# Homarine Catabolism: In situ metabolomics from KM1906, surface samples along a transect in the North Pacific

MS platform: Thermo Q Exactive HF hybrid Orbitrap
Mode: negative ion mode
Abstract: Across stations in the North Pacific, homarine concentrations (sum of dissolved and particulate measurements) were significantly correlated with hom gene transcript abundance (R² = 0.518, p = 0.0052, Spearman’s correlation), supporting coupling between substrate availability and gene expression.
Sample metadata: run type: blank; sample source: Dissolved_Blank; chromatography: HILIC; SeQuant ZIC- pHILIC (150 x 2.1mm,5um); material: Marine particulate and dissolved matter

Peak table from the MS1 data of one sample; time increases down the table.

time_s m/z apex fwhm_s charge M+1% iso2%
678 117.091 7.1e4 26 - - -
679 199.170 8.7e4 16 - - -
679 268.908 7.8e4 20 - - -
680 130.040 1.4e5 12 - - -
680 257.013 9.5e4 9 - - -
681 227.045 1.1e5 55 - - -
682 312.899 1.9e5 78 - - -
682 293.891 1.4e5 69 - - -
682 156.951 6.9e4 12 - - -
684 136.936 6.4e4 14 - - -
684 99.044 5.9e4 32 - - -
684 222.926 5.7e4 7 - - -
684 61.037 7.4e4 25 - - -
685 136.051 2.4e5 3 - - -
685 68.013 2.3e5 6 - - -
685 95.024 1.2e5 7 - - -
685 173.045 6.6e4 16 - - -
686 173.961 8.3e4 10 - - -
686 157.011 8.0e4 7 - - -
686 334.880 6.4e4 7 - - -
686 93.008 5.6e4 9 - - -
686 416.987 5.4e4 6 - - -
688 525.006 1.0e5 13 - - -
688 568.970 1.0e5 13 - - -
688 208.934 1.0e5 9 - - -
688 89.023 9.4e4 26 - - -
689 311.902 2.4e5 68 - - -
689 429.018 2.3e5 11 - - -
689 432.990 9.3e4 9 - - -
689 175.954 5.4e4 9 - - -
690 395.005 1.4e5 11 - - -
690 350.044 1.1e5 13 - - -
691 212.241 1.2e5 6 - - -
691 94.930 1.1e5 10 - - -
691 135.035 8.7e4 66 - - -
691 61.969 8.0e4 4 - - -
691 95.028 7.4e4 10 - - -
692 212.236 3.1e5 9 - - -
692 212.132 1.4e5 75 - - -
692 71.013 9.9e4 9 - - -
692 124.051 7.8e4 12 - - -
693 61.998 2.4e5 29 - - -
693 313.931 2.3e5 88 - - -
694 139.031 8.8e4 21 - - -
695 159.067 1.0e5 10 - - -
695 136.936 8.6e4 12 - - -
696 227.048 9.9e4 17 - - -
697 131.035 1.9e5 11 - - -
697 163.062 1.8e5 7 - - -
697 148.051 1.5e5 17 - - -
697 150.066 1.5e5 20 - - -
697 157.051 1.3e5 21 - - -
697 122.035 1.3e5 32 - - -
697 175.061 1.1e5 10 - - -
697 186.078 9.2e4 12 - - -
697 173.961 7.9e4 7 - - -
697 114.019 6.8e4 12 - - -
698 341.109 1.2e5 15 - - -
698 96.008 5.9e4 7 - - -
699 74.024 1.1e5 23 - - -
699 87.008 6.0e4 12 - - -
700 356.862 7.1e4 9 - - -
700 370.869 2.3e5 61 1 34 -
700 95.024 8.9e4 7 - - -
700 115.003 8.7e4 22 - - -
700 195.906 7.5e4 43 - - -
700 256.236 7.0e4 18 - - -
700 222.926 6.9e4 51 - - -
701 200.944 9.7e4 24 - - -
702 61.036 6.2e4 10 - - -
703 104.034 1.0e5 20 - - -
704 358.881 1.5e5 29 - - -
705 294.888 1.1e5 54 - - -
705 143.071 6.8e4 23 - - -
706 322.886 1.5e5 50 - - -
706 276.932 5.5e4 7 - - -
706 123.897 4.4e4 10 - - -
707 107.043 1.1e5 21 - - -
707 316.880 5.6e4 8 - - -
707 96.969 5.3e4 9 - - -
708 176.929 1.9e5 21 - - -
708 136.936 8.3e4 14 - - -
709 96.984 2.2e5 279 - - -
709 71.013 7.7e4 47 - - -
709 123.987 5.1e4 11 - - -
710 436.858 8.5e4 4 - - -
710 314.874 6.4e4 10 - - -
710 137.035 5.8e4 13 - - -
711 111.019 6.3e4 8 - - -
711 228.050 4.8e4 9 - - -
712 211.912 2.6e5 7 - - -
713 157.011 1.1e5 286 - - -
713 334.880 8.5e4 42 - - -
714 256.915 1.3e5 84 - - -
714 536.817 5.4e4 7 - - -
714 212.018 1.5e5 61 - - -
714 199.018 1.1e5 15 - - -
714 228.915 1.1e5 57 - - -
715 175.954 6.3e4 12 - - -
716 230.020 6.8e4 6 - - -
